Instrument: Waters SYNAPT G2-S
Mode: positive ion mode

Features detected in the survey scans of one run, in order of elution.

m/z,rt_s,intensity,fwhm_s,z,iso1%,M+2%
512.266,910,2.2e2,1,-,-,-
589.269,910,2.4e2,1,-,-,-
309.204,910,2.3e2,5,-,-,-
447.263,911,2.5e2,3,-,-,-
427.228,911,2.2e2,5,-,-,-
515.287,911,3.9e2,5,-,-,-
581.330,911,3.4e2,4,1,30,-
350.239,911,2.4e2,1,-,-,-
297.194,911,2.6e2,3,-,-,-
303.062,911,2.6e2,2,-,-,-
291.132,912,4.2e2,2,-,-,-
364.730,912,2.9e2,3,-,-,-
343.218,912,2.8e2,3,-,-,-
701.348,912,2.6e2,3,-,-,-
635.317,912,2.1e2,3,-,-,-
589.259,912,2.1e2,7,-,-,-
446.160,912,2.1e2,4,-,-,-
548.238,914,3.5e2,3,1,41,-
447.266,914,2.1e2,1,-,-,-
324.200,915,2.8e2,2,-,-,-
448.248,915,3.3e2,3,-,-,-
59.060,915,2.2e2,2,-,-,-
365.224,915,3.5e2,2,-,-,-
559.293,915,2.1e2,1,-,-,-
548.229,916,2.4e2,1,-,-,-
302.172,916,2.7e2,2,-,-,-
330.201,916,2.4e2,1,-,-,-
98.974,916,4.0e2,2,-,-,-
403.225,916,2.5e2,2,-,-,-
701.350,916,2.3e2,3,-,-,-
343.220,917,3.5e2,1,-,-,-
581.322,917,3.4e2,3,-,-,-
446.253,917,2.9e2,2,-,-,-
447.263,917,3.6e2,2,-,-,-
170.127,917,3.0e2,2,-,-,-
515.289,917,3.4e2,2,-,-,-
599.333,917,2.5e2,2,-,-,-
365.222,917,2.7e2,2,2,73,-
512.273,917,2.7e2,2,-,-,-
559.298,918,2.5e2,6,-,-,-
274.176,918,2.2e2,4,-,-,-
492.274,918,2.1e2,1,-,-,-
446.266,918,4.0e2,1,-,-,-
548.233,918,2.9e2,1,-,-,-
558.318,918,2.0e2,1,-,-,-
332.207,918,2.8e2,3,-,-,-
171.146,918,2.1e2,2,-,-,-
111.091,919,3.5e2,1,-,-,-
129.100,919,2.3e2,2,-,-,-
324.200,919,3.4e2,2,-,-,-
310.204,919,2.7e2,2,-,-,-
205.161,919,4.0e2,1,-,-,-
332.213,919,2.2e2,1,-,-,-
427.226,920,2.4e2,4,-,-,-
402.726,920,3.8e2,2,-,-,-
625.347,921,2.1e2,1,-,-,-
244.636,921,2.4e2,2,-,-,-
491.269,921,4.1e2,4,-,-,-
205.661,921,2.6e2,2,-,-,-
279.164,921,2.1e2,3,-,-,-
129.100,921,2.4e2,1,-,-,-
111.090,921,3.8e2,2,-,-,-
625.356,921,2.2e2,1,-,-,-
205.156,922,2.8e2,1,-,-,-
559.293,922,2.3e2,3,-,-,-
308.229,922,2.2e2,3,-,-,-
325.209,922,4.4e2,1,-,-,-
581.327,922,3.7e2,1,1,26,-
599.337,922,2.3e2,1,-,-,-
701.351,923,2.9e2,3,-,-,-
364.729,923,2.7e2,3,-,-,-
274.174,923,2.4e2,2,-,-,-
448.246,923,2.1e2,3,-,-,-
309.206,923,3.1e2,2,-,-,-
221.026,923,2.2e2,1,-,-,-
549.237,923,2.1e2,2,-,-,-
279.168,923,3.4e2,2,-,-,-
589.264,923,3.0e2,6,-,-,-
512.272,923,2.9e2,2,1,54,-
515.288,924,3.1e2,3,-,-,-
582.331,924,3.0e2,1,-,-,-
291.132,924,3.4e2,5,-,-,-
111.090,924,4.3e2,2,-,-,-
581.327,925,3.4e2,2,-,-,-
274.176,925,2.2e2,4,-,-,-
548.234,925,3.7e2,3,-,-,-
192.157,925,2.2e2,3,-,-,-
402.726,925,4.3e2,2,-,-,-
310.201,925,2.1e2,3,-,-,-
244.638,925,2.2e2,3,-,-,-
324.200,925,3.6e2,2,-,-,-
486.293,925,2.3e2,4,-,-,-
353.238,925,2.1e2,3,-,-,-
309.206,927,2.7e2,3,-,-,-
580.343,927,2.5e2,3,-,-,-
512.267,927,2.5e2,5,-,-,-
427.221,927,2.4e2,3,-,-,-
98.974,927,3.9e2,1,-,-,-
308.226,927,2.4e2,4,-,-,-
158.994,928,2.2e2,2,-,-,-
